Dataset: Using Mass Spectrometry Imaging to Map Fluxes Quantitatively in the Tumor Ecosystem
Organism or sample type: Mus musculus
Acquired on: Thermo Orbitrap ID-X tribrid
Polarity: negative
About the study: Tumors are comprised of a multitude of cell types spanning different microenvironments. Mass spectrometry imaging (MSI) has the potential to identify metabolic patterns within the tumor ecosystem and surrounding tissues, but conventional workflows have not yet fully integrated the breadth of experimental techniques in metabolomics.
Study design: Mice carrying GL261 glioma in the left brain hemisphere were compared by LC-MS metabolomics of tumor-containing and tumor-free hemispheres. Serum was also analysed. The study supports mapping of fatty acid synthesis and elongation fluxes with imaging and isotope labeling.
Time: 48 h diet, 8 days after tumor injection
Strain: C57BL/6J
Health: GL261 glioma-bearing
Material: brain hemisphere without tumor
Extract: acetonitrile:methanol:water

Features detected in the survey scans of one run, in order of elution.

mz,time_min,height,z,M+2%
474.843,5.85,4.6e3,1,-
115.040,5.85,4.2e3,-,-
121.029,5.85,3.9e3,-,-
157.014,5.85,3.7e3,-,-
364.985,5.85,3.6e3,-,-
99.020,5.85,3.6e3,-,-
233.924,5.85,3.5e3,-,-
302.073,5.85,3.5e3,-,-
179.056,5.85,3.2e3,-,-
80.975,5.85,3.0e3,-,-
192.911,5.85,3.0e3,-,-
114.934,5.85,2.9e3,-,-
236.953,5.85,2.8e3,-,-
273.883,5.85,2.7e3,-,-
382.995,5.85,2.6e3,-,-
170.997,5.85,2.4e3,-,-
370.868,5.85,2.4e3,-,-
236.929,5.85,2.1e3,-,-
335.902,5.85,2.1e3,-,-
149.046,5.85,2.0e3,-,-
145.050,5.85,2.0e3,-,-
442.963,5.85,1.8e3,-,-
275.935,5.85,1.8e3,-,-
201.040,5.85,1.6e3,-,-
421.029,5.85,1.5e3,-,-
178.963,5.85,1.5e3,-,-
189.077,5.85,1.4e3,-,-
199.025,5.85,1.3e3,-,-
227.165,5.85,1.3e3,-,-
210.914,5.85,1.3e3,-,-
103.999,5.85,1.3e3,-,-
135.030,5.89,8.6e3,-,-
78.958,5.89,7.1e3,-,-
231.099,5.89,5.2e3,-,-
129.018,5.89,3.5e3,-,-
146.046,5.89,3.2e3,-,-
237.951,5.89,2.5e3,-,-
234.924,5.89,2.4e3,-,-
93.035,5.89,2.0e3,-,-
350.860,5.89,1.8e3,-,-
390.981,5.89,1.4e3,-,-
163.025,5.89,1.3e3,-,-
207.015,5.89,1.3e3,-,-
255.019,5.89,1.3e3,-,-
375.950,5.92,7.9e3,-,-
116.927,5.92,5.2e3,-,-
194.903,5.92,4.5e3,-,-
335.095,5.92,3.5e3,-,-
364.092,5.92,3.4e3,-,-
266.940,5.92,3.1e3,-,-
298.972,5.92,2.5e3,-,-
217.035,5.92,2.5e3,-,-
300.039,5.92,1.9e3,-,-
118.918,5.92,1.6e3,-,-
334.072,5.92,1.5e3,-,-
106.981,5.95,5.8e3,-,-
521.035,5.95,3.9e3,-,-
80.965,5.98,7.4e3,-,-
125.007,6.01,2.6e4,1,18
110.984,6.01,1.8e4,-,-
74.025,6.01,4.7e3,-,-
79.955,6.01,3.8e3,-,-
368.036,6.01,2.7e3,-,-
80.975,6.01,2.2e3,-,-
846.117,6.04,1.3e4,-,-
124.003,6.04,1.2e4,-,-
749.084,6.04,1.0e4,-,-
134.047,6.04,9.7e3,-,-
124.013,6.04,7.4e3,-,-
874.099,6.04,6.6e3,-,-
458.050,6.04,5.9e3,-,-
236.000,6.04,5.8e3,-,-
250.021,6.04,5.4e3,-,-
149.987,6.04,4.6e3,-,-
93.019,6.04,3.8e3,-,-
751.077,6.04,3.7e3,-,-
124.018,6.04,3.2e3,-,-
196.895,6.04,3.0e3,-,-
210.910,6.04,1.9e3,-,-
106.981,6.07,2.5e4,-,-
125.004,6.07,1.8e4,-,-
171.005,6.07,1.7e4,-,-
693.120,6.07,1.6e4,1,-
167.997,6.07,9.2e3,-,-
500.053,6.07,8.4e3,-,-
818.137,6.07,6.8e3,-,-
86.514,6.07,5.6e3,-,-
74.991,6.07,4.7e3,-,-
124.001,6.07,4.3e3,-,-
124.015,6.07,3.6e3,-,-
493.054,6.07,3.0e3,-,-
93.009,6.07,2.7e3,-,-
123.595,6.07,2.4e3,-,-
424.034,6.07,2.3e3,-,-
123.973,6.07,2.3e3,-,-
128.007,6.07,2.1e3,-,-
124.018,6.07,2.0e3,-,-
124.023,6.07,2.0e3,-,-
254.034,6.07,1.7e3,-,-
125.005,6.10,1.8e4,-,-
173.496,6.10,1.5e4,-,-
346.043,6.10,1.4e4,1,-
81.952,6.10,7.7e3,-,-
164.000,6.10,6.5e3,-,-
124.016,6.10,5.1e3,-,-
124.014,6.10,4.7e3,-,-
93.973,6.10,4.7e3,-,-
209.030,6.10,4.4e3,-,-
249.015,6.10,4.0e3,-,-
207.990,6.10,3.8e3,-,-
123.996,6.10,3.7e3,-,-
78.958,6.10,3.7e3,-,-
124.013,6.10,3.2e3,-,-
368.038,6.10,3.2e3,-,-
124.039,6.10,2.9e3,-,-
123.995,6.10,2.4e3,-,-
88.040,6.13,2.4e4,-,-
506.124,6.13,1.1e4,-,-
603.160,6.13,8.7e3,-,-
145.014,6.13,5.2e3,-,-
130.051,6.13,3.2e3,-,-
116.072,6.13,2.4e3,-,-
126.905,6.16,1.8e4,-,-
242.080,6.16,1.8e4,-,-
152.996,6.16,1.6e4,-,-
87.009,6.16,8.4e3,-,-
181.027,6.16,8.1e3,-,-
433.087,6.16,7.9e3,-,-
226.049,6.16,6.9e3,-,-
664.120,6.16,6.8e3,-,-
316.117,6.16,5.6e3,-,-
96.970,6.16,5.6e3,-,-
131.058,6.16,4.3e3,-,-
74.991,6.16,4.2e3,-,-
125.013,6.16,3.9e3,-,-
239.115,6.16,3.2e3,-,-
145.051,6.16,3.0e3,-,-
191.056,6.16,2.9e3,-,-
165.040,6.16,2.1e3,-,-
302.101,6.19,2.0e4,-,-
386.146,6.19,1.4e4,-,-
563.180,6.19,7.8e3,-,-
161.043,6.19,7.2e3,-,-
255.077,6.19,4.7e3,-,-
277.059,6.19,4.5e3,-,-
653.142,6.19,4.1e3,-,-
172.010,6.19,3.0e3,-,-
219.051,6.19,2.5e3,-,-
124.040,6.19,2.1e3,-,-
113.036,6.19,1.4e3,-,-
131.059,6.21,1.8e4,-,-
95.980,6.21,1.6e4,-,-
218.067,6.21,1.6e4,-,-
283.114,6.21,1.5e4,-,-
613.163,6.21,1.1e4,1,-
83.025,6.21,8.1e3,-,-
87.009,6.21,6.7e3,-,-
75.009,6.21,6.2e3,-,-
125.899,6.21,5.2e3,-,-
177.040,6.21,5.1e3,-,-
693.229,6.21,5.0e3,-,-
271.061,6.21,4.6e3,-,-
254.079,6.21,3.8e3,-,-
107.934,6.21,3.6e3,-,-
97.028,6.21,3.6e3,-,-
214.045,6.21,3.4e3,-,-
281.249,6.21,2.9e3,-,-
130.068,6.21,2.6e3,-,-
143.035,6.21,1.8e3,-,-
99.045,6.21,1.7e3,-,-
613.160,6.24,2.2e4,1,-
403.149,6.24,1.9e4,-,-
670.325,6.24,1.7e4,-,-
103.004,6.24,1.2e4,-,-
152.044,6.24,1.1e4,-,-
328.058,6.24,1.0e4,-,-
76.519,6.24,8.9e3,-,-
288.066,6.24,7.6e3,-,-
105.936,6.24,7.1e3,-,-
77.970,6.24,7.1e3,-,-
89.037,6.24,6.0e3,-,-
98.025,6.24,5.1e3,-,-
92.025,6.24,4.6e3,-,-
114.936,6.24,3.7e3,-,-
96.985,6.24,2.8e3,-,-
76.520,6.24,2.6e3,-,-
97.041,6.24,2.2e3,-,-
210.088,6.24,2.2e3,-,-
239.140,6.24,1.9e3,-,-
143.046,6.24,1.4e3,-,-
793.175,6.27,1.8e4,-,-
130.059,6.27,1.5e4,-,-
147.043,6.27,1.3e4,-,-
299.097,6.27,1.2e4,-,-
540.056,6.27,9.6e3,-,-
127.051,6.27,5.3e3,-,-
71.014,6.27,4.1e3,-,-
121.030,6.27,3.9e3,-,-
173.009,6.27,3.8e3,-,-
73.568,6.27,3.7e3,-,-
188.053,6.27,3.3e3,-,-
129.056,6.27,2.9e3,-,-
111.020,6.27,2.7e3,-,-
306.099,6.27,2.1e3,-,-
201.981,6.27,1.7e3,-,-
85.030,6.30,7.3e3,-,-
146.037,6.30,3.4e3,-,-
87.045,6.30,2.5e3,-,-
232.083,6.30,1.9e3,-,-
809.160,6.33,2.0e4,1,-
103.059,6.33,1.1e4,-,-
144.067,6.33,9.2e3,-,-
121.041,6.33,5.8e3,-,-
170.046,6.33,3.7e3,-,-
93.019,6.33,3.6e3,-,-
184.002,6.33,2.6e3,-,-
145.518,6.33,2.4e3,-,-
100.077,6.33,2.1e3,-,-
100.040,6.33,1.8e3,-,-
147.043,6.36,2.3e4,-,-
809.148,6.36,1.0e4,-,-
231.062,6.36,7.2e3,-,-
92.022,6.36,6.1e3,-,-
328.060,6.36,6.0e3,-,-
183.970,6.36,4.7e3,-,-
475.114,6.36,2.9e3,-,-
245.971,6.36,2.6e3,-,-
82.030,6.36,2.4e3,-,-
146.576,6.36,1.9e3,-,-
105.044,6.36,1.7e3,-,-
146.040,6.39,9.5e3,-,-
189.040,6.39,5.0e3,-,-
320.010,6.39,2.5e3,-,-
221.067,6.39,1.8e3,-,-
147.030,6.42,1.7e4,-,-
337.064,6.42,7.9e3,-,-
261.073,6.42,6.6e3,-,-
194.906,6.42,5.2e3,-,-
204.052,6.42,2.2e3,-,-
314.098,6.45,1.5e4,-,-
174.957,6.45,1.2e4,-,-
75.962,6.45,1.0e4,-,-
115.004,6.45,9.1e3,-,-
87.009,6.45,5.4e3,-,-
267.073,6.45,1.8e3,-,-
156.030,6.48,1.6e4,-,-
167.044,6.48,1.5e4,-,-
146.059,6.48,8.5e3,-,-
92.025,6.48,2.8e3,-,-
78.958,6.51,1.4e4,-,-
173.984,6.51,6.2e3,-,-
131.046,6.53,1.5e4,-,-
173.496,6.53,1.4e4,-,-
132.028,6.53,1.4e4,-,-
75.009,6.53,5.1e3,-,-
142.051,6.53,2.2e3,-,-
93.035,6.53,1.8e3,-,-
96.960,6.53,1.7e3,-,-
86.025,6.53,1.7e3,-,-
174.051,6.56,2.4e4,-,-
160.062,6.56,2.1e4,-,-
131.046,6.56,1.8e4,-,-
532.151,6.56,1.5e4,-,-
174.052,6.56,1.3e4,-,-
71.014,6.56,1.1e4,-,-
174.062,6.56,8.0e3,-,-
174.060,6.56,6.4e3,-,-
174.066,6.56,5.8e3,-,-
329.059,6.56,5.6e3,-,-
174.730,6.56,5.2e3,-,-
173.982,6.56,5.1e3,-,-
173.355,6.56,4.7e3,-,-
174.020,6.56,4.6e3,-,-
131.035,6.56,4.4e3,-,-
174.014,6.56,4.4e3,-,-
174.022,6.56,4.3e3,-,-
174.110,6.56,3.2e3,-,-
101.061,6.56,2.5e3,-,-
94.983,6.56,1.8e3,-,-
110.025,6.56,1.7e3,-,-
173.495,6.59,1.8e4,-,-
182.059,6.59,1.3e4,-,-
156.946,6.59,1.1e4,-,-
114.018,6.59,8.9e3,-,-
154.012,6.59,8.4e3,-,-
168.043,6.59,5.6e3,-,-
96.993,6.59,5.3e3,-,-
729.184,6.59,4.9e3,-,-
99.020,6.59,3.4e3,-,-
91.040,6.59,2.5e3,-,-
116.072,6.59,2.3e3,-,-
162.982,6.59,2.2e3,-,-
357.107,6.59,2.1e3,-,-
95.962,6.59,2.0e3,-,-
116.035,6.59,1.9e3,-,-
196.023,6.62,2.6e4,-,-
306.077,6.62,1.8e4,-,-
112.986,6.62,1.4e4,-,-
349.089,6.62,5.0e3,-,-
96.969,6.62,4.8e3,-,-
78.967,6.62,4.5e3,-,-
320.988,6.62,4.2e3,-,-
148.040,6.62,3.9e3,-,-
178.051,6.62,3.9e3,-,-
115.023,6.62,3.5e3,-,-
70.030,6.62,2.9e3,-,-
143.108,6.62,2.9e3,-,-
90.010,6.62,2.3e3,-,-
171.139,6.62,2.3e3,-,-
122.985,6.62,2.2e3,-,-
84.046,6.62,1.9e3,-,-
496.038,6.62,1.9e3,-,-
273.039,6.65,1.7e4,-,-
244.059,6.65,1.6e4,-,-
101.025,6.65,1.2e4,-,-
117.018,6.65,7.9e3,-,-
174.032,6.65,7.8e3,-,-
568.103,6.65,5.9e3,-,-
74.991,6.65,4.9e3,-,-
161.046,6.65,4.8e3,-,-
93.019,6.65,4.1e3,-,-
205.960,6.65,4.0e3,-,-
96.009,6.65,2.4e3,-,-
159.030,6.65,2.2e3,-,-
155.002,6.65,1.7e3,-,-
171.006,6.68,1.6e4,-,-
116.929,6.68,1.5e4,-,-
329.061,6.68,1.0e4,-,-
154.012,6.68,8.3e3,-,-
273.967,6.68,7.5e3,-,-
73.029,6.68,6.0e3,-,-
77.970,6.68,5.9e3,-,-
96.985,6.68,3.6e3,-,-
113.024,6.68,1.4e3,-,-
177.040,6.71,1.3e4,-,-
126.905,6.71,1.1e4,-,-
154.947,6.71,9.6e3,-,-
83.025,6.71,6.7e3,-,-
172.958,6.71,6.4e3,-,-
134.047,6.71,5.4e3,-,-
224.024,6.71,3.8e3,-,-
130.087,6.71,3.0e3,-,-
135.030,6.71,2.0e3,-,-
766.112,6.74,1.6e4,1,-
382.552,6.74,1.3e4,-,-
99.009,6.74,7.3e3,-,-
767.104,6.74,2.6e3,-,-
498.078,6.74,1.7e3,-,-
557.082,6.74,1.3e3,-,-
73.030,6.77,2.5e4,-,-
194.906,6.77,1.2e4,-,-
87.009,6.77,4.9e3,-,-
254.698,6.77,3.2e3,-,-
212.963,6.77,2.1e3,-,-
231.060,6.77,1.7e3,-,-
74.025,6.80,2.3e4,-,-
172.958,6.80,1.2e4,-,-
214.044,6.80,1.2e4,1,-
75.962,6.80,8.2e3,-,-
75.009,6.80,4.9e3,-,-
80.975,6.80,2.8e3,-,-
341.074,6.80,2.7e3,-,-
323.021,6.80,2.6e3,-,-
87.004,6.80,2.4e3,-,-
305.996,6.80,2.3e3,-,-
272.884,6.80,2.1e3,-,-
189.040,6.80,2.0e3,-,-
382.100,6.80,1.8e3,-,-
124.040,6.80,1.6e3,-,-
219.051,6.80,1.5e3,-,-
465.992,6.80,1.5e3,-,-
188.057,6.80,1.4e3,-,-
126.017,6.80,1.4e3,-,-
103.004,6.80,1.3e3,-,-
116.929,6.83,2.2e4,-,-
95.980,6.83,2.2e4,-,-
112.052,6.83,1.7e4,-,-
166.054,6.83,1.3e4,-,-
236.031,6.83,8.5e3,-,-
235.954,6.83,8.5e3,-,-
278.001,6.83,6.1e3,-,-
300.050,6.83,5.4e3,-,-
100.986,6.83,5.1e3,-,-
444.069,6.83,5.0e3,-,-
388.015,6.83,4.8e3,-,-
429.106,6.83,4.8e3,-,-
77.970,6.83,4.4e3,-,-
175.025,6.83,4.1e3,-,-
140.012,6.83,3.9e3,-,-
451.087,6.83,3.8e3,-,-
96.985,6.83,3.4e3,-,-
93.019,6.83,3.4e3,-,-
152.996,6.83,3.0e3,-,-
233.078,6.83,3.0e3,-,-
191.020,6.83,2.9e3,-,-
117.929,6.83,2.9e3,-,-
195.906,6.83,2.6e3,-,-
401.006,6.83,2.1e3,-,-
93.010,6.83,1.7e3,-,-
111.020,6.83,1.7e3,-,-
